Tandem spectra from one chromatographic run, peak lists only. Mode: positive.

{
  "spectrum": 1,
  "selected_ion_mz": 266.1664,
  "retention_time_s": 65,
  "peakList": {"241.1313": 20, "207.0677": 5, "178.0603": 9, "177.0552": 95, "177.0082": 6, "175.1150": 5, "167.0267": 8, "163.0419": 7, "149.0610": 33, "149.0138": 9, "146.0346": 8, "145.0297": 100, "131.0011": 6, "129.1018": 6, "117.0354": 22, "89.0394": 7, "70.0682": 6}
}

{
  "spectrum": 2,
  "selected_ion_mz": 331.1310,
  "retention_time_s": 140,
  "peakList": {"331.1269": 9, "173.1231": 7, "169.0801": 5, "150.0621": 11, "149.0599": 100, "105.0354": 14}
}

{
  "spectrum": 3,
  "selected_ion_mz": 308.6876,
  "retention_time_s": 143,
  "peakList": {"307.1806": 4, "204.1003": 6, "148.0477": 10, "147.0446": 100, "129.1030": 18, "119.0501": 14, "84.0826": 6}
}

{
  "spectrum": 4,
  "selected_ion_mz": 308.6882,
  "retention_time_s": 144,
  "peakList": {"307.1769": 5, "177.0549": 4, "173.0939": 9, "148.0479": 10, "147.0452": 100, "129.1031": 42, "119.0518": 9, "102.0567": 8, "84.0828": 9, "84.0448": 5}
}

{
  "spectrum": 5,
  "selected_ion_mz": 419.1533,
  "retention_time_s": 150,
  "peakList": {"419.1534": 100, "401.1401": 4, "359.1304": 12, "358.1587": 4, "357.1519": 22, "310.1802": 5, "275.1145": 12, "213.1267": 6, "173.1292": 4, "173.0956": 5, "144.1203": 4, "143.1220": 7, "110.0724": 5}
}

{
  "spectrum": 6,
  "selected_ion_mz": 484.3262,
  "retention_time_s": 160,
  "peakList": {"484.3253": 100, "467.2914": 13, "387.2670": 7, "369.2654": 8, "352.2305": 5, "341.2686": 22, "325.2386": 5, "304.1843": 5, "286.1686": 6, "270.1904": 6, "257.1274": 10, "253.1662": 18, "243.1337": 9, "242.2002": 13, "225.1720": 34, "211.1474": 9, "197.1273": 9, "183.1508": 13, "157.1102": 9, "129.0659": 11, "115.0896": 5, "113.0895": 5, "112.0876": 10}
}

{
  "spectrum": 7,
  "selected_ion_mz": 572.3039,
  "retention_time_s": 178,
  "peakList": {"454.7066": 4, "454.2099": 8, "453.7202": 52, "453.2166": 100, "425.2129": 5, "416.2195": 5, "372.6917": 9, "372.1879": 10, "359.1951": 7, "323.1971": 8, "321.0783": 6, "295.0969": 7, "292.1671": 5, "291.1646": 57, "243.1351": 5, "242.1139": 5, "224.1037": 5, "197.1319": 4, "185.0960": 6, "155.0840": 7, "145.0498": 6, "132.1039": 10, "131.1330": 4, "129.1022": 5, "85.0306": 5}
}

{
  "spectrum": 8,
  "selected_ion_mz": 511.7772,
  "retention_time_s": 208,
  "peakList": {"511.7760": 4, "497.2562": 6, "496.2532": 23, "464.3000": 4, "416.2292": 5, "400.2041": 4, "399.1999": 14, "381.1899": 8, "362.2130": 8, "324.1680": 12, "301.1409": 5, "300.1386": 26, "291.1671": 5, "276.1570": 15, "254.1616": 9, "237.1360": 24, "230.1045": 9, "229.1015": 58, "212.1411": 10, "211.1458": 7, "203.1022": 7, "202.1095": 13, "201.1065": 100, "183.1512": 18, "173.0933": 5, "169.0980": 9, "154.1066": 9, "153.1029": 75, "141.1020": 6, "116.0698": 4, "104.0536": 5, "70.0668": 14}
}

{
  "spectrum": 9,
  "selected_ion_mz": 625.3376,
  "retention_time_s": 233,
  "peakList": {"625.3386": 4, "623.0323": 27, "622.0296": 100, "558.0201": 5, "540.0070": 11, "477.9904": 5, "300.1394": 6, "211.1449": 7, "203.0865": 5, "183.1500": 4}
}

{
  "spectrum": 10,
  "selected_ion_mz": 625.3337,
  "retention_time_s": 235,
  "peakList": {"623.0325": 26, "622.0293": 100, "558.0190": 4, "540.0070": 11, "477.9893": 5}
}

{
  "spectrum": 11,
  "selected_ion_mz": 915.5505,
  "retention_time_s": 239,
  "peakList": {"915.5522": 100, "797.4930": 12, "796.4926": 22, "717.4174": 13, "669.4391": 22, "668.4328": 45, "650.4237": 15, "569.3647": 30, "556.3539": 27, "555.3493": 83, "537.3401": 20, "527.3610": 23, "470.2957": 10, "460.2805": 9, "457.2866": 18, "456.2827": 75, "439.2711": 10, "438.2702": 31, "428.2885": 30, "411.2591": 13, "361.2078": 17, "357.2175": 34, "355.1674": 16, "354.1823": 18, "343.2004": 21, "339.2006": 13, "329.2213": 14, "325.1896": 15, "258.1463": 15, "248.1246": 22, "244.1285": 13, "242.1512": 14, "226.1193": 15, "213.1568": 11, "199.1443": 12, "86.0956": 9}
}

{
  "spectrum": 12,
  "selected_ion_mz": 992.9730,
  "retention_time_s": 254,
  "peakList": {"992.9721": 42, "990.9859": 5, "990.5427": 15, "984.4606": 5, "983.9852": 4, "983.4703": 5, "942.9400": 7, "894.9222": 7, "894.4180": 8, "893.9175": 29, "893.4198": 47, "892.9190": 83, "892.4167": 100, "884.3984": 7, "883.8959": 7, "855.4019": 5, "833.8854": 4, "354.1782": 12, "339.1967": 4, "252.1114": 5, "213.1223": 6, "201.1220": 13, "173.1295": 11, "128.1061": 4, "110.0726": 6}
}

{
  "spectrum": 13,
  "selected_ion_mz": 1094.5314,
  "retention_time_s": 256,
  "peakList": {"1094.5293": 85, "1089.1882": 13, "1088.8514": 12, "1088.5168": 19, "1088.1862": 12, "798.4098": 13, "781.3784": 10, "685.3294": 11, "668.3096": 11, "599.2928": 12, "598.2985": 23, "581.2737": 11, "562.2791": 10, "553.2719": 12, "538.2944": 10, "528.2534": 13, "527.2601": 57, "510.2298": 24, "475.2582": 11, "456.2190": 18, "441.2008": 13, "439.1938": 12, "371.1674": 12, "362.1707": 30, "354.1812": 11, "344.1609": 29, "342.1776": 27, "325.1517": 15, "300.1299": 25, "261.1248": 26, "233.1283": 19, "229.0929": 19, "228.1359": 87, "200.1401": 100, "183.1135": 10, "86.0984": 11}
}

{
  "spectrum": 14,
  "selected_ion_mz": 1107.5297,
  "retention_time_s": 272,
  "peakList": {"1107.5305": 75, "1105.5781": 21, "1105.0536": 14, "1104.4718": 8, "1104.0016": 8, "1097.5239": 8, "1059.0238": 7, "1057.5050": 7, "1040.4961": 8, "1040.0096": 7, "1008.4700": 19, "1007.9791": 26, "1007.4719": 74, "1006.9731": 94, "1006.4716": 100, "999.4579": 7, "997.9539": 14, "940.9489": 9, "939.9568": 9, "926.4641": 9, "884.9479": 7, "884.4559": 8, "883.9529": 10, "883.8917": 9, "855.4017": 8, "854.8903": 9, "840.8912": 10, "654.3109": 9, "434.2229": 8, "373.1789": 7, "354.1784": 32, "337.1494": 8, "226.1188": 13, "214.1263": 7, "201.1233": 21, "173.1309": 17}
}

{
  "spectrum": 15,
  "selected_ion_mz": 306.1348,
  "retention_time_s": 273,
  "peakList": {"281.0924": 11, "264.0860": 8, "263.0819": 100, "235.0874": 9, "207.0929": 7, "206.0844": 15, "205.0808": 5, "203.0342": 8, "189.0567": 6, "161.0589": 12, "133.0661": 30, "105.0713": 8}
}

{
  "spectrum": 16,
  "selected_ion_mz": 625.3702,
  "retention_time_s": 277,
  "peakList": {"623.0322": 26, "622.0291": 100, "558.0164": 4, "540.0052": 11, "477.9901": 5, "228.1356": 4}
}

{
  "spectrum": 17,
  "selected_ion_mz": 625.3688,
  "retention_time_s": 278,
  "peakList": {"623.0328": 25, "622.0294": 100, "558.0177": 5, "540.0070": 11, "477.9905": 5}
}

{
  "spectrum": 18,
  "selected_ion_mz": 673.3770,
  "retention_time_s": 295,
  "peakList": {"673.3817": 100, "671.7974": 5, "496.3319": 7, "495.3286": 19, "494.3157": 11, "493.3087": 8, "332.0889": 10, "331.0841": 23, "203.0536": 7, "123.1148": 7}
}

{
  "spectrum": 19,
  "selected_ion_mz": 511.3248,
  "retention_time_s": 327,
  "peakList": {"511.3236": 100, "425.3181": 3, "387.2034": 5, "377.1325": 5, "331.2623": 12, "203.0546": 9, "168.1045": 5}
}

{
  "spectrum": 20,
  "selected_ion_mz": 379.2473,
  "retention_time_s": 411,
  "peakList": {"379.2466": 100, "319.2248": 15}
}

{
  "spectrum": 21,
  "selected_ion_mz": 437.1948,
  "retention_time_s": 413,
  "peakList": {"437.1945": 100, "348.1687": 5, "330.1524": 5, "327.1147": 6, "303.1619": 7, "289.1446": 8, "275.1301": 16, "273.1525": 5, "257.1185": 6, "217.0834": 7, "203.0689": 5}
}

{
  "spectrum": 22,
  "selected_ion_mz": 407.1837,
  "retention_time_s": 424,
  "peakList": {"407.1844": 100, "269.0380": 18}
}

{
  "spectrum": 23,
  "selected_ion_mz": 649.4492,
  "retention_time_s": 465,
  "peakList": {"649.4493": 100, "338.1155": 3, "337.1057": 11, "133.0855": 2, "90.0655": 2}
}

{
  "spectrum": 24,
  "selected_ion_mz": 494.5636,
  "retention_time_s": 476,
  "peakList": {"494.5677": 100, "270.3141": 5}
}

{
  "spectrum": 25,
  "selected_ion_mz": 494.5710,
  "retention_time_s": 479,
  "peakList": {"494.5684": 100}
}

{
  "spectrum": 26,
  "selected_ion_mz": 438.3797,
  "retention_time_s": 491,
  "peakList": {"239.1490": 59, "195.1211": 30, "177.1118": 19, "151.0992": 20, "133.0882": 95, "89.0611": 100}
}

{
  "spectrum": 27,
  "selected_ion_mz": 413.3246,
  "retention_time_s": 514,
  "peakList": {"413.3241": 100, "411.4758": 19, "410.4764": 33, "186.2239": 2}
}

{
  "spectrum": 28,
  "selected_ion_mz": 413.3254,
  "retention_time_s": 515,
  "peakList": {"413.3240": 94, "411.4764": 41, "410.4722": 100, "410.4164": 4, "242.2902": 5, "186.2240": 5}
}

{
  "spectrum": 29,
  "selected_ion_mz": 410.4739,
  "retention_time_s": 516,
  "peakList": {"410.4744": 100, "89.0597": 3}
}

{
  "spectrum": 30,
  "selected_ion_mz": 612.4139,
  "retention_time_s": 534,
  "peakList": {"612.4127": 100, "447.2853": 4}
}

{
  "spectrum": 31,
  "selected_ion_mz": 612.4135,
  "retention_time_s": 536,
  "peakList": {"612.4142": 100, "563.3809": 5, "447.2888": 6}
}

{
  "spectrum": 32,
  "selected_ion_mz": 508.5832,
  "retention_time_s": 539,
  "peakList": {"508.5781": 100, "492.5526": 5}
}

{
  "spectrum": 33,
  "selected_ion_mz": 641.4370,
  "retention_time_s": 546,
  "peakList": {"641.4372": 100, "390.2505": 6, "186.1264": 5, "175.1391": 6}
}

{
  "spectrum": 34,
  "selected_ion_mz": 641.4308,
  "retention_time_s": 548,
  "peakList": {"641.4347": 100, "505.3176": 4, "447.2960": 6, "389.2531": 5, "365.1066": 4}
}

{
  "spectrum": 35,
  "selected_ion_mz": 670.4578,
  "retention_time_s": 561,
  "peakList": {"670.4567": 100, "667.4043": 4, "622.0341": 6, "325.1111": 3, "145.0518": 8, "117.0929": 5}
}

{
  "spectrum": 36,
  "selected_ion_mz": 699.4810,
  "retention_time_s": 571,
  "peakList": {"699.4770": 100, "564.3942": 6, "563.3810": 6, "505.3376": 4, "365.1050": 14, "203.0564": 7, "186.1218": 7, "175.1350": 5, "157.1061": 5}
}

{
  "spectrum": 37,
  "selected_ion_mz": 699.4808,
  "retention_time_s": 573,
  "peakList": {"699.4747": 100, "447.2850": 5, "389.2547": 5, "365.1081": 7}
}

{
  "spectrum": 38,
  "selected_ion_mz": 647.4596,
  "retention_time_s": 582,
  "peakList": {"647.4583": 100, "442.2892": 4, "441.2933": 12, "365.1036": 6, "347.1720": 13, "337.1056": 15, "291.1153": 8, "145.0506": 5}
}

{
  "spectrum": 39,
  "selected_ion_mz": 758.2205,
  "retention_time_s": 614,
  "peakList": {"758.2305": 6, "756.4843": 6, "505.1058": 5, "504.1096": 12, "503.1096": 24, "431.0847": 9, "430.0871": 12, "429.0883": 30, "417.0384": 8, "416.0379": 15, "415.0387": 31, "361.0261": 10, "360.0280": 16, "359.0292": 50, "357.0670": 5, "356.0695": 14, "355.0714": 31, "344.9799": 9, "341.0182": 8, "301.0606": 15, "300.0632": 26, "299.0626": 100, "295.1092": 4, "285.0115": 8, "281.0508": 15, "240.0981": 10, "239.0957": 43, "226.0446": 6, "225.0436": 21, "223.0648": 5, "221.0840": 8, "184.0740": 79, "167.0564": 35, "150.0437": 4, "149.0460": 21, "147.0679": 7}
}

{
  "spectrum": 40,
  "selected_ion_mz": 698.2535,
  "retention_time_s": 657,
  "peakList": {"371.1148": 6, "370.1161": 5, "369.1248": 18, "366.1082": 8, "365.1065": 100, "355.0680": 11, "313.1150": 10, "301.0582": 10, "300.0617": 12, "299.0638": 39, "297.1003": 5, "296.0952": 4, "295.1052": 15, "281.0555": 7, "241.0947": 6, "240.0963": 13, "239.0966": 89, "227.0389": 4, "226.0473": 7, "225.0448": 48, "221.0860": 21, "208.9100": 6, "207.0363": 6, "203.0535": 23, "190.9032": 17, "167.0566": 19, "149.0450": 19}
}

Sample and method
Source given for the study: food metagenome
Acquired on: maXis
Sample: material: beverage; method: C18 reverse phase UHPLC, ESI positive, Bruker maXis impact HD; setting: liquid; extract: ethanol-water (9:1); food category: beverage_alcoholic
Dataset: GFOP - Food - Beverage - Data set 1
MassIVE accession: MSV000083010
